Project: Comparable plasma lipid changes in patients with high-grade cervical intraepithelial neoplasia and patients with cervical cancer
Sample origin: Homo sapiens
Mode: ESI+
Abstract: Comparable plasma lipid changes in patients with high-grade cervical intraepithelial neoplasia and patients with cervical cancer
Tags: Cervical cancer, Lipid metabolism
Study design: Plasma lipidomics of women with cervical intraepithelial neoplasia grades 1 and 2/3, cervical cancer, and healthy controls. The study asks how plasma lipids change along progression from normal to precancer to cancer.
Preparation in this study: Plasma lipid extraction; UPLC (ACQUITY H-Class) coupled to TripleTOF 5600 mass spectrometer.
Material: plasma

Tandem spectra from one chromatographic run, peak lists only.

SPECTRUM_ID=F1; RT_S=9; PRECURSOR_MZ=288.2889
#mz	Rel. Int.
288.2905	100
271.2604	36
271.2650	36
271.2557	18
271.2697	18
271.2744	18
159.1414	9
57.0684	4
57.0769	4
128.9513	4
271.3023	4

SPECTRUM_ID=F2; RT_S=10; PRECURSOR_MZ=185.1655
#mz	Rel. Int.
185.1651	100
84.0851	38
84.0786	24
125.0252	24
126.0938	24
143.0780	24

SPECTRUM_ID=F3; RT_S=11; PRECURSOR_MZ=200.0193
#mz	Rel. Int.
98.9756	100
140.0020	80
140.0053	60
158.9935	45
158.9988	35
200.0191	30
159.0291	20

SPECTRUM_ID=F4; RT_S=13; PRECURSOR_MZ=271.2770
#mz	Rel. Int.
62.9819	100
71.0874	100
159.1416	100
165.0906	100

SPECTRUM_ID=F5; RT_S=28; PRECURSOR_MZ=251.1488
#mz	Rel. Int.
98.9855	100
117.0888	48
174.9886	48
251.1469	48
59.0482	32
59.0612	32
98.9940	32
233.1564	32

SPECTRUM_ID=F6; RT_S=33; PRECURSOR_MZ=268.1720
#mz	Rel. Int.
209.1680	100
251.1810	100
251.1899	100
209.1639	86
268.1751	86
143.1528	71
167.1540	71

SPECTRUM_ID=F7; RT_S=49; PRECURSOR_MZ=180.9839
#mz	Rel. Int.
98.9756	100
140.0021	100
139.9971	75
98.9714	25

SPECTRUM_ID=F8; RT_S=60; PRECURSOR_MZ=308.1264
#mz	Rel. Int.
308.1288	100
308.1239	53
84.0823	5
101.0567	5
225.1062	5
225.1317	5
225.1487	5
231.0938	5

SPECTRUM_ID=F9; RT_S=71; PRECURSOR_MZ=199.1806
#mz	Rel. Int.
158.0133	100
158.0079	64
158.0044	23
98.9726	14
98.9782	14
157.0981	14
157.9706	14
84.0797	9
111.1126	9
157.0928	9
157.1105	9

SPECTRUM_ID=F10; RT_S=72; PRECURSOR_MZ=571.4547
#mz	Rel. Int.
571.4612	100
571.4478	69
554.4321	18
509.8101	9
511.2019	9
527.9257	9
554.4188	9

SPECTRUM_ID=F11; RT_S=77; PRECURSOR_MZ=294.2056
#mz	Rel. Int.
294.2029	100
221.1135	88
221.1198	74
294.2077	71
277.1798	62
277.1869	54
221.1093	45
277.1704	29
165.0521	12

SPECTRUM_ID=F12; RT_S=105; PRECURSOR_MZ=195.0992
#mz	Rel. Int.
133.0900	100
195.0984	100
89.0605	76
153.0763	76
153.0640	49
82.0673	24
125.0807	24
133.0786	24
133.1046	24
149.1321	24
150.1137	24
150.9250	24

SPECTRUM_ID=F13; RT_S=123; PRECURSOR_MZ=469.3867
#mz	Rel. Int.
469.3865	100
469.3926	84
433.3605	31
433.3782	26
367.3571	16
415.3770	16
433.3517	16
451.3798	16
415.3425	10

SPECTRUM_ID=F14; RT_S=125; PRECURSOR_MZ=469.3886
#mz	Rel. Int.
469.3906	100
433.3614	37
433.3732	37
367.3578	28
433.3849	28
309.2493	18
415.3520	18
433.3556	18
451.3868	18

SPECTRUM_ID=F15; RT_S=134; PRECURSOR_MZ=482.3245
#mz	Rel. Int.
482.3238	100
184.0725	14
465.3871	14
184.0668	9
464.2965	7
480.8138	5
283.1696	5

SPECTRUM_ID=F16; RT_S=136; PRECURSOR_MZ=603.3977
#mz	Rel. Int.
545.3502	100
603.3973	83
545.3436	72
545.3337	67
545.3238	39
544.3410	22
545.3172	22
545.3073	17
566.3317	11
104.1078	5

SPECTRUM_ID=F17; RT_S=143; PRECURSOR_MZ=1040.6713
#mz	Rel. Int.
1040.6729	100
1040.6592	88
521.3398	5

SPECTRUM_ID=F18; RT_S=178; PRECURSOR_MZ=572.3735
#mz	Rel. Int.
572.3747	100
572.3814	75
570.5913	10
104.1108	5
283.2777	5

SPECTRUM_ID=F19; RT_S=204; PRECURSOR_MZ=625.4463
#mz	Rel. Int.
625.4438	100
625.4543	62
222.1381	4
296.2471	4

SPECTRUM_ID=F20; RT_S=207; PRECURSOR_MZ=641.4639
#mz	Rel. Int.
641.4733	100
641.4626	55
641.4554	45
583.4083	30
583.4220	30
583.4391	15
59.0600	10
565.3975	10
583.4015	10

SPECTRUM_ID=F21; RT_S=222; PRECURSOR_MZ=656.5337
#mz	Rel. Int.
656.5331	100
656.5259	48
240.1174	3

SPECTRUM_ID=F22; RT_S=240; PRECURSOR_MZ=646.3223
#mz	Rel. Int.
646.3173	100
646.3281	100
546.3609	71
602.3051	71
602.3259	71
638.4356	50

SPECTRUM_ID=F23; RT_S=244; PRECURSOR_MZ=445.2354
#mz	Rel. Int.
445.2300	100
445.2390	42
429.0923	19
59.0644	15
59.0601	12
59.0688	12
340.9590	8
341.0190	8

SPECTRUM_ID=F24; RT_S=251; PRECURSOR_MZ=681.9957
#mz	Rel. Int.
681.9952	100
673.4655	4
117.1011	2

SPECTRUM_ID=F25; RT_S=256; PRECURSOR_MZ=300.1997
#mz	Rel. Int.
283.1777	100
283.1706	63
300.2000	58
283.1872	37
283.1634	31
89.0659	10
102.1309	10
133.0851	10
177.1109	10
214.9512	10
265.2190	10
89.0579	5

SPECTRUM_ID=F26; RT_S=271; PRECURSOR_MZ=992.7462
#mz	Rel. Int.
992.7347	100
992.7526	79
155.0138	5
155.0947	5
877.8842	5
888.8402	5
899.7836	5
900.7968	5
901.8530	5
909.5151	5
930.5829	5
931.0873	5
931.7083	5

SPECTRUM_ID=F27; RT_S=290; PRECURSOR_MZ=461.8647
#mz	Rel. Int.
445.1184	100
445.1274	100
445.1065	60
461.8708	45
429.0940	35
429.0823	30
461.8586	25
453.3536	20
341.0076	15
453.3416	15

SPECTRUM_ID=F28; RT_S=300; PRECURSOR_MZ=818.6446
#mz	Rel. Int.
818.6430	100
818.6511	52
756.7820	6
772.5977	6
179.1109	3
713.1246	3
716.3315	3
734.2686	3
753.2646	3
756.8520	3

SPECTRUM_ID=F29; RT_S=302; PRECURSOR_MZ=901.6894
#mz	Rel. Int.
901.6976	100
901.6763	48
678.9340	5
817.6401	5
820.7944	5
821.6204	5
827.9626	5
837.4868	5
837.9407	5
839.6799	5
839.7617	5

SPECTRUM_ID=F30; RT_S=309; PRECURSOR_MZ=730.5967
#mz	Rel. Int.
730.5900	100
730.6014	93
713.5623	11
91.0660	6
669.1769	6
671.0679	6
672.5510	6
685.4329	6

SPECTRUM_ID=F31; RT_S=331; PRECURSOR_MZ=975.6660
#mz	Rel. Int.
975.6728	100
975.6551	57
414.2633	6
703.4279	6
870.1055	6
872.5787	6
883.3630	6
884.2703	6
886.5153	6
886.7804	6
891.8871	6
913.7287	6
913.8013	6
913.8654	6

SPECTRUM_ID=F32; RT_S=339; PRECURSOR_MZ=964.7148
#mz	Rel. Int.
964.7137	100
219.1261	7
698.8741	7
839.7009	7
840.8354	7
840.9174	7
841.1345	7
843.0657	7
844.4323	7
844.8347	7
846.8276	7
850.4991	7
860.8563	7
861.1507	7
872.3651	7
947.6531	7
961.5348	7

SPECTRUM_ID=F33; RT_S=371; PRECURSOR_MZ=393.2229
#mz	Rel. Int.
149.0230	100
150.0234	80
393.2224	80
150.0268	61
168.0332	61
113.1322	39
149.0334	39
151.0253	39
167.0274	39
263.1539	39
280.1680	39

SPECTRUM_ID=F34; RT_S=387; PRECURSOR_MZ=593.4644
#mz	Rel. Int.
593.4719	100
593.4616	54
584.9391	11
585.4313	7

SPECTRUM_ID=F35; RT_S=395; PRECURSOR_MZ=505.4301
#mz	Rel. Int.
505.4239	100
447.3846	76
165.0886	63
447.3727	63
447.3936	63
59.0644	49
59.0709	37
429.3670	37
447.3667	37

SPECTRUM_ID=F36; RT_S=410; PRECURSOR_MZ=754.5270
#mz	Rel. Int.
754.5254	100
754.5332	88
184.0708	8
104.1077	4

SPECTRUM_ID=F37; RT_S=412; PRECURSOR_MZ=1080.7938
#mz	Rel. Int.
1080.7930	100
1080.7837	52
697.2096	5
828.9193	5
1005.4071	5
1006.1375	5
1018.7297	5
1018.9823	5
1019.1492	5
1019.5056	5

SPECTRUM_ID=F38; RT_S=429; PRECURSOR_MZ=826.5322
#mz	Rel. Int.
826.5248	100
826.5330	78
804.5754	12
782.9451	6

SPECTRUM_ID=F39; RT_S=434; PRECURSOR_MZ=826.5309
#mz	Rel. Int.
826.5406	100
826.5325	77
407.3073	4

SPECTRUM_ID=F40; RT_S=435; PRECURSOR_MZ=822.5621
#mz	Rel. Int.
822.5578	100
822.5699	100
800.9413	8
170.0780	4
737.9532	4
742.8011	4
748.8746	4
760.7020	4

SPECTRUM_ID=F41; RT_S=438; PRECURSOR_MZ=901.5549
#mz	Rel. Int.
901.5433	100
901.5560	74
624.4941	52
884.5405	47
624.5118	43
624.5048	39
884.5320	30
884.5488	30
624.5224	26
884.5153	26
884.5236	21
884.5782	17
623.4777	13

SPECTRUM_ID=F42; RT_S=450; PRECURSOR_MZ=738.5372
#mz	Rel. Int.
738.5292	100
738.5369	92
697.5199	8
590.1377	4
690.1473	4

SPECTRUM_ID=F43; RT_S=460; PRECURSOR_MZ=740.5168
#mz	Rel. Int.
740.5193	100
738.1951	11
378.6705	5
645.7394	5

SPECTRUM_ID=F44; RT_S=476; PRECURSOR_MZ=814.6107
#mz	Rel. Int.
756.5451	100
814.6096	80
756.5568	60
756.5645	56
756.5334	48
756.5762	28
756.5179	28

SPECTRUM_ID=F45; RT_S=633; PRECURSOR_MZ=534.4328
#mz	Rel. Int.
534.4255	100
517.4088	76
517.4184	72
534.4353	68
517.4248	60
517.3959	40
517.4409	24
331.2096	24
330.2152	16
331.2019	16
331.2199	12
516.4097	8

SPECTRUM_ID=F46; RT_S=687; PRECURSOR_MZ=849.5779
#mz	Rel. Int.
849.5765	100
849.5889	77
791.6072	17
809.5847	17
790.5978	11

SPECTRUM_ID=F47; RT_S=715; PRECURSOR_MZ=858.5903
#mz	Rel. Int.
858.5866	100
858.5990	99
858.5783	87
800.5850	17
800.6090	17
800.6210	13

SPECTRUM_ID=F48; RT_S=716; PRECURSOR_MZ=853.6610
#mz	Rel. Int.
795.5911	100
853.6582	87
853.6500	61
853.6664	60
795.6111	53
795.5991	48
795.6310	48

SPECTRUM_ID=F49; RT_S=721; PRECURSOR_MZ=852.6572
#mz	Rel. Int.
852.6594	100
794.5990	55
852.6677	52
794.6189	37
794.6269	32
794.5751	24

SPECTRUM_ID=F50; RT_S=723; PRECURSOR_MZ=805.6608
#mz	Rel. Int.
747.5938	100
805.6649	73
805.6489	61
747.6131	61
747.6053	55
747.5745	33
747.6363	22
747.5667	17
746.6206	11

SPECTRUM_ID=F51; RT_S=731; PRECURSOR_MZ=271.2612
#mz	Rel. Int.
271.2632	100
271.2585	72
253.2112	9
57.0793	4

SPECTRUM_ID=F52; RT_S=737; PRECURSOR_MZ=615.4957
#mz	Rel. Int.
615.4943	100
615.5048	57
606.9363	10
59.0600	5

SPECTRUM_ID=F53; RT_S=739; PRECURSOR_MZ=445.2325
#mz	Rel. Int.
445.2265	100
445.2325	59
445.2385	59
59.0635	17
429.0860	9
429.0948	9
341.0161	6
59.0744	4
428.3839	4

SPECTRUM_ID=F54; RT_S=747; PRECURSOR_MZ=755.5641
#mz	Rel. Int.
755.5591	100
755.5746	100
299.2264	5
395.2878	5
450.3121	5
486.2958	5

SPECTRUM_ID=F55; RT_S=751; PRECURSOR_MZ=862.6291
#mz	Rel. Int.
862.6281	100
862.6406	34
607.5073	3
802.2092	3
802.7655	3
804.6441	3
811.6852	3
818.4739	3

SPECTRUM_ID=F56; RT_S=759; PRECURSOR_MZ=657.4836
#mz	Rel. Int.
657.4817	100
657.4890	61
655.4436	11
96.0153	5
569.2911	5
569.7935	5
595.8481	5
597.8709	5
601.5108	5
613.2733	5
613.9382	5
640.3286	5

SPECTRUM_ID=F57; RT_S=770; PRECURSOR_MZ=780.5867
#mz	Rel. Int.
780.5867	100
780.5788	72
780.5946	61
639.5604	11
762.5964	11
184.0825	5
676.9114	5
676.9592	5
693.0374	5
698.3030	5
718.4321	5
718.7805	5
719.0040	5
719.7013	5

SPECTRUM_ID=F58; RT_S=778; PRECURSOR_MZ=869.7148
#mz	Rel. Int.
811.6775	100
811.6654	97
811.6573	79
869.7183	71
811.6855	69
869.7266	66
811.6493	64
811.6332	21
788.6136	14

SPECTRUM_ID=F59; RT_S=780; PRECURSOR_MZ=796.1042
#mz	Rel. Int.
759.6215	100
759.6721	62
759.6331	50
759.6487	50
781.6086	50
796.1047	50
759.5942	38
796.0928	38
782.6083	24

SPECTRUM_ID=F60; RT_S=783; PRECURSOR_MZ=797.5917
#mz	Rel. Int.
797.5887	100
781.6168	12
760.6307	8
782.6245	8
783.6248	8
784.5901	8
